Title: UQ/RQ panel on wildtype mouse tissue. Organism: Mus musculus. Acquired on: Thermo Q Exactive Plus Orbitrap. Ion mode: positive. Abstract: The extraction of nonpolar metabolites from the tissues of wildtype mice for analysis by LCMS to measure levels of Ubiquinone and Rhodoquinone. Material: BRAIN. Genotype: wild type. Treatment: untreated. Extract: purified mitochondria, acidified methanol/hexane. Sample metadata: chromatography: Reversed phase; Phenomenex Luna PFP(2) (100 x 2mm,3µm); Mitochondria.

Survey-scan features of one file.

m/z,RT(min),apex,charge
851.474,11.17,5.7e4,-
703.558,11.18,8.2e4,-
734.777,11.18,5.4e4,-
877.512,11.18,1.7e5,-
911.552,11.18,4.6e4,-
783.039,11.18,4.2e4,-
798.594,11.18,9.6e4,-
793.039,11.18,4.9e4,-
910.545,11.19,4.8e4,-
867.489,11.19,4.5e4,-
908.528,11.19,7.7e4,-
799.539,11.19,4.0e4,-
884.555,11.19,1.6e5,-
886.543,11.19,6.2e4,-
856.562,11.19,6.2e4,-
787.467,11.19,6.1e4,-
852.500,11.19,5.2e4,-
888.586,11.20,9.9e4,-
821.601,11.20,9.4e4,-
703.571,11.20,7.9e4,-
761.875,11.20,5.3e4,-
840.560,11.20,1.3e5,-
925.511,11.20,4.0e4,-
853.507,11.20,4.0e4,-
900.556,11.20,3.7e4,-
884.534,11.20,1.5e5,-
883.537,11.20,8.6e4,-
852.499,11.20,6.1e4,-
888.564,11.21,7.0e4,-
799.540,11.21,4.4e4,-
844.512,11.21,3.8e4,-
792.073,11.21,4.8e4,-
884.557,11.22,1.5e5,-
868.480,11.22,4.5e4,-
928.584,11.22,3.8e4,-
874.487,11.22,7.4e4,-
886.562,11.22,7.2e4,-
899.495,11.23,3.9e4,-
844.527,11.23,3.8e4,-
793.246,11.23,1.3e5,-
761.215,11.23,4.3e4,-
884.536,11.24,1.7e5,-
890.462,11.24,6.0e4,-
804.029,11.24,4.3e4,-
875.496,11.24,4.7e4,-
793.156,11.24,4.0e4,-
883.514,11.24,7.7e4,-
744.555,11.24,7.4e4,-
906.594,11.24,5.9e4,-
793.796,11.25,1.4e5,-
793.034,11.25,4.5e4,-
734.777,11.25,5.8e4,-
772.580,11.25,8.3e4,1
866.477,11.25,6.1e4,-
890.449,11.25,7.6e4,-
886.564,11.25,7.1e4,-
803.542,11.25,6.3e4,-
862.519,11.26,6.9e4,-
772.602,11.26,9.5e4,-
760.291,11.26,6.0e4,-
793.245,11.26,1.3e5,-
764.617,11.27,6.7e4,-
722.558,11.27,6.5e4,-
884.554,11.27,1.8e5,-
787.469,11.27,4.8e4,-
928.593,11.27,4.5e4,-
858.732,11.27,5.0e4,-
717.552,11.27,4.3e4,-
819.573,11.27,1.2e5,-
883.535,11.27,7.9e4,-
822.589,11.27,5.6e4,-
813.023,11.28,4.2e4,-
803.566,11.28,3.7e4,-
863.532,11.28,4.1e4,-
928.581,11.29,4.0e4,-
899.492,11.29,3.7e4,-
802.557,11.29,5.8e4,-
911.553,11.29,4.5e4,-
863.520,11.29,4.2e4,-
761.693,11.29,9.1e4,-
882.516,11.29,1.4e5,-
718.561,11.29,7.3e4,-
703.560,11.30,9.5e4,-
834.248,11.30,3.7e4,-
701.536,11.30,6.7e4,-
802.564,11.30,5.9e4,-
745.560,11.30,3.7e4,-
883.510,11.30,7.1e4,-
772.600,11.30,9.9e4,-
804.029,11.30,3.9e4,-
813.674,11.31,1.7e5,-
772.579,11.31,9.9e4,-
739.548,11.31,5.2e4,-
793.035,11.31,4.6e4,-
799.540,11.31,4.2e4,-
758.224,11.31,8.3e4,-
908.519,11.31,8.2e4,-
867.490,11.31,3.9e4,-
796.040,11.31,3.9e4,-
793.245,11.32,1.2e5,-
760.290,11.32,5.8e4,-
925.510,11.32,4.0e4,-
687.197,11.32,3.8e4,-
928.579,11.33,5.5e4,-
708.520,11.33,3.8e4,-
862.507,11.33,8.6e4,-
906.616,11.33,7.5e4,-
760.694,11.33,1.2e5,-
793.036,11.33,4.7e4,-
874.489,11.33,7.2e4,-
722.558,11.33,6.9e4,-
844.514,11.33,3.9e4,-
758.218,11.34,7.5e4,-
703.555,11.34,7.2e4,-
764.619,11.34,5.7e4,-
915.466,11.34,5.0e4,-
793.796,11.34,1.4e5,-
798.598,11.34,1.1e5,-
886.562,11.34,7.8e4,-
703.560,11.35,7.5e4,-
794.856,11.35,3.7e4,-
771.561,11.35,7.4e4,-
906.591,11.35,5.6e4,-
734.777,11.36,5.2e4,-
761.873,11.36,4.8e4,-
898.723,11.36,3.7e4,-
722.567,11.36,6.2e4,-
857.585,11.36,4.3e4,-
793.245,11.36,1.1e5,-
862.506,11.36,7.4e4,-
760.291,11.36,5.5e4,-
941.475,11.36,4.6e4,-
853.511,11.36,4.3e4,-
819.565,11.37,9.8e4,-
879.571,11.38,6.9e4,-
773.584,11.38,5.9e4,-
829.554,11.38,3.8e4,-
760.694,11.38,1.1e5,-
907.534,11.38,4.1e4,-
717.560,11.38,3.7e4,-
874.492,11.39,6.3e4,-
906.590,11.39,6.7e4,-
754.548,11.40,1.7e5,-
792.308,11.40,1.4e5,-
761.692,11.40,1.0e5,-
910.541,11.40,6.2e4,-
718.563,11.40,7.9e4,-
804.028,11.40,3.8e4,-
822.591,11.40,5.1e4,-
761.874,11.40,4.9e4,-
863.529,11.40,4.9e4,-
798.592,11.40,1.3e5,-
898.725,11.40,3.7e4,-
862.521,11.41,7.4e4,-
813.524,11.41,9.9e4,-
908.513,11.41,7.0e4,-
719.549,11.41,3.7e4,-
760.695,11.42,1.0e5,-
874.481,11.42,6.2e4,-
882.534,11.43,1.4e5,-
793.245,11.43,1.1e5,-
744.556,11.43,7.9e4,-
852.499,11.43,7.4e4,-
883.510,11.43,6.8e4,-
851.469,11.43,3.8e4,-
879.562,11.44,5.1e4,-
907.527,11.44,3.8e4,-
861.524,11.44,7.1e4,-
890.456,11.45,1.0e5,-
853.517,11.45,3.9e4,-
813.546,11.45,9.7e4,-
779.565,11.45,6.1e4,-
794.676,11.46,4.7e4,-
761.693,11.46,8.7e4,-
862.524,11.46,5.1e4,-
787.471,11.46,3.9e4,-
768.661,11.46,5.5e4,1
857.562,11.46,4.3e4,-
925.512,11.47,4.5e4,-
764.618,11.47,5.5e4,-
863.537,11.47,4.3e4,-
844.511,11.47,4.4e4,-
761.875,11.47,5.0e4,-
882.528,11.48,1.2e5,-
908.525,11.48,8.2e4,-
